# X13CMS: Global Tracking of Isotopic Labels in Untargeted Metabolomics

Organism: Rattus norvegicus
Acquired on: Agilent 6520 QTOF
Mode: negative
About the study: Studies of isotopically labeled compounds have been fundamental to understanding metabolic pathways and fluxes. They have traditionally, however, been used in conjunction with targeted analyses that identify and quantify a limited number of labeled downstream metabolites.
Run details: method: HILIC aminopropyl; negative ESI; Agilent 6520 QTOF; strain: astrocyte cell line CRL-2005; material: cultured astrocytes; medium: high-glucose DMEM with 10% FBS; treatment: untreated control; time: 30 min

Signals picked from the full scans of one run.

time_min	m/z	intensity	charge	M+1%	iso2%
19.95	1176.825	2.5e3	-	-	-
19.96	946.827	8.0e3	1	46	-
19.96	287.019	5.9e3	-	-	-
19.96	1008.774	5.4e3	-	-	-
19.96	892.839	5.3e3	-	-	-
19.96	657.031	4.7e3	-	-	-
19.96	453.071	4.5e3	-	-	-
19.96	781.767	4.3e3	-	-	-
19.96	834.845	4.3e3	-	-	-
19.96	891.854	4.1e3	-	-	-
19.96	1064.740	3.8e3	1	50	-
19.96	864.794	3.6e3	-	-	-
19.96	688.916	3.2e3	-	-	-
19.96	807.814	3.2e3	-	-	-
19.96	802.924	3.1e3	-	-	-
19.96	919.837	2.9e3	1	81	-
19.96	894.850	2.5e3	-	-	-
19.96	1122.699	2.5e3	-	-	-
19.98	948.821	9.7e3	1	38	64
19.98	890.862	9.5e3	-	-	-
19.98	772.949	9.4e3	1	39	71
19.98	888.866	8.6e3	-	-	-
19.98	660.860	8.2e3	-	-	-
19.98	1006.780	7.2e3	-	-	-
19.98	718.819	5.2e3	-	-	-
19.98	828.912	5.0e3	1	51	-
19.98	608.892	4.9e3	-	-	-
19.98	831.907	4.5e3	-	-	-
19.98	101.071	4.4e3	-	-	-
19.98	998.956	4.4e3	1	44	82
19.98	716.965	3.7e3	-	-	-
19.98	804.843	3.7e3	-	-	-
19.98	1114.875	3.4e3	-	-	-
19.98	539.120	3.4e3	-	-	-
19.98	801.927	3.1e3	-	-	-
19.98	861.873	3.0e3	-	-	-
19.98	918.847	2.7e3	-	-	-
19.98	745.891	2.7e3	-	-	-
19.98	689.919	2.5e3	-	-	-
19.98	167.045	2.4e3	-	-	-
20.00	291.129	6.4e3	-	-	-
20.00	721.816	5.7e3	-	-	-
20.00	746.879	4.5e3	-	-	-
20.00	747.881	4.2e3	-	-	-
20.00	206.019	4.1e3	-	-	-
20.00	835.817	4.1e3	-	-	-
20.00	717.905	3.4e3	-	-	-
20.00	550.933	3.3e3	-	-	-
20.00	863.808	3.1e3	-	-	-
20.00	833.873	3.1e3	-	-	-
20.00	940.998	3.0e3	-	-	-
20.00	1174.831	2.8e3	-	-	-
20.00	808.776	2.7e3	-	-	-
20.00	304.061	2.6e3	-	-	-
20.00	803.897	2.4e3	-	-	-
20.00	599.073	2.4e3	-	-	-
20.01	832.903	9.2e3	-	-	-
20.01	836.741	8.5e3	-	-	-
20.01	782.763	8.1e3	-	-	-
20.01	264.972	7.2e3	-	-	-
20.01	724.795	7.0e3	-	-	-
20.01	261.981	4.6e3	-	-	-
20.01	1056.914	4.6e3	-	-	-
20.01	692.834	4.3e3	-	-	-
20.01	718.895	4.1e3	-	-	-
20.01	716.970	3.7e3	-	-	-
20.01	1010.765	3.6e3	-	-	-
20.01	1066.733	3.5e3	-	-	-
20.01	944.851	3.4e3	-	-	-
20.01	665.839	3.2e3	-	-	-
20.01	213.049	2.5e3	-	-	-
20.01	996.959	2.4e3	-	-	-
20.03	886.882	3.2e3	-	-	-
20.03	263.978	3.0e3	-	-	-
20.03	1060.894	2.9e3	-	-	-
20.03	382.885	2.8e3	-	-	-
20.03	321.936	2.8e3	-	-	-
20.03	109.040	2.8e3	-	-	-
20.03	726.799	2.7e3	-	-	-
20.04	838.730	1.1e4	-	-	-
20.04	778.778	1.1e4	-	-	-
20.04	784.759	3.5e3	-	-	-
20.04	691.838	3.4e3	-	-	-
20.04	860.882	3.2e3	-	-	-
20.04	319.939	3.1e3	-	-	-
20.04	726.796	2.6e3	-	-	-
20.04	1124.691	2.6e3	-	-	-
20.04	668.840	2.4e3	-	-	-
20.06	182.040	6.6e3	-	-	-
20.06	842.700	4.8e3	-	-	-
20.06	723.803	4.0e3	-	-	-
20.06	805.842	3.9e3	-	-	-
20.06	661.862	2.7e3	-	-	-
20.07	840.723	8.8e3	-	-	-
20.07	751.786	4.7e3	-	-	-
20.07	666.687	3.6e3	-	-	-
20.07	952.744	2.6e3	-	-	-
20.09	900.538	4.2e3	-	-	-
20.09	776.835	4.1e3	-	-	-
20.09	958.612	3.2e3	-	-	-
